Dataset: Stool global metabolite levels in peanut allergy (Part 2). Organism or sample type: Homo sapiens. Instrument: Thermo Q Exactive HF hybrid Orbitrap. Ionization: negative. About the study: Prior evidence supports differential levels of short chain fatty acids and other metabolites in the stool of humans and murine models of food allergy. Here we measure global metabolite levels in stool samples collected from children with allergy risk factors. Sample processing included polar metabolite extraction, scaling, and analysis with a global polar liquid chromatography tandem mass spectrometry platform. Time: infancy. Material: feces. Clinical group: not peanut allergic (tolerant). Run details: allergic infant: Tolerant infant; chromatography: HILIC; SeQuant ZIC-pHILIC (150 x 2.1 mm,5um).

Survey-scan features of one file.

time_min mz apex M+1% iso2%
0.14 140.0347 4.3e4 - -
0.14 127.0757 4.3e4 - -
0.14 153.0663 4.2e4 - -
0.14 185.1538 4.0e4 - -
0.14 250.1444 3.7e4 - -
0.16 234.1688 4.4e4 - -
0.16 160.0610 4.1e4 - -
0.26 112.0507 5.5e4 - -
0.28 113.0235 4.6e4 - -
0.28 149.0602 4.6e4 - -
0.30 235.1700 6.1e4 16 -
0.30 116.9277 5.8e4 - -
0.30 92.0243 4.8e4 - -
0.32 128.0345 5.1e4 - -
0.32 132.0560 4.0e4 - -
0.34 124.0397 7.2e4 - -
0.34 165.0404 4.7e4 - -
0.34 93.0179 3.8e4 - -
0.36 115.0392 1.0e5 - -
0.36 89.0386 9.5e4 - -
0.36 169.0976 4.5e4 - -
0.38 128.0710 4.0e4 - -
0.41 109.0398 9.1e4 - -
0.41 83.0240 8.2e4 - -
0.41 107.0354 5.6e4 - -
0.41 143.1183 4.3e4 - -
0.43 92.0335 4.3e4 - -
0.47 115.0392 9.1e4 - -
0.53 75.0076 4.6e4 - -
0.58 128.0710 4.0e4 - -
0.58 95.9791 3.8e4 - -
0.58 135.0444 3.8e4 - -
0.60 129.0913 4.8e4 - -
0.62 143.1183 4.0e4 - -
0.77 129.0913 4.5e4 - -
0.77 124.0397 3.8e4 - -
0.79 103.9980 4.0e4 - -
0.84 89.0083 4.4e4 - -
0.84 114.9354 3.7e4 - -
0.88 126.0164 2.2e5 - -
0.90 129.0913 4.4e4 - -
0.90 92.0244 3.9e4 - -
1.01 125.0349 5.0e4 - -
1.14 109.0398 8.8e4 - -
1.14 107.0354 5.9e4 - -
1.16 132.0559 4.0e4 - -
1.24 103.9980 4.3e4 - -
1.38 91.0389 8.9e4 - -
1.40 102.0550 4.2e4 - -
1.47 80.0107 6.6e4 - -
1.47 132.0560 3.8e4 - -
1.49 129.0914 4.7e4 - -
1.52 115.0392 4.7e4 - -
1.56 103.9980 4.8e4 - -
1.63 114.9354 3.9e4 - -
1.65 95.9791 4.2e4 - -
1.67 93.0179 4.0e4 - -
1.80 114.9354 4.3e4 - -
1.87 83.0239 7.7e4 - -
1.87 102.0551 3.8e4 - -
1.93 93.0178 4.9e4 - -
1.95 91.0389 8.1e4 - -
1.95 272.9216 5.9e4 - -
2.02 93.0003 5.5e4 - -
2.02 85.0284 4.6e4 - -
2.06 294.9034 1.4e5 - -
2.06 184.9675 1.3e5 - -
2.08 80.0107 8.2e4 - -
2.08 103.9979 6.1e4 12 -
2.08 93.0178 5.0e4 - -
2.08 119.0341 3.9e4 - -
2.11 74.9896 6.9e4 - -
2.11 92.0243 4.8e4 - -
2.11 107.0354 4.7e4 - -
2.15 172.9573 4.6e4 - -
2.15 115.0391 4.1e4 - -
2.17 162.9595 1.6e5 - -
2.17 74.9906 5.9e4 - -
2.17 169.0976 5.0e4 - -
2.17 114.9354 4.1e4 - -
2.19 91.0388 7.9e4 - -
2.21 400.8675 8.1e4 - -
2.26 334.8959 8.6e4 - -
2.28 90.9703 7.5e4 - -
2.28 114.9353 3.9e4 - -
2.32 92.0244 4.3e4 - -
2.34 122.9667 2.5e5 - -
2.34 92.0206 8.6e4 7 -
2.45 109.0398 6.7e4 - -
2.45 93.0178 4.4e4 - -
2.47 103.9979 5.6e4 - -
2.52 95.9791 4.3e4 - -
2.52 115.0391 4.2e4 - -
2.67 93.0178 4.6e4 - -
2.67 114.9354 4.4e4 - -
2.67 493.3359 3.7e4 31 -
2.69 91.0389 8.8e4 - -
2.74 481.2991 1.2e5 29 -
2.76 287.1141 1.2e5 - -
2.76 276.6356 5.8e4 - -
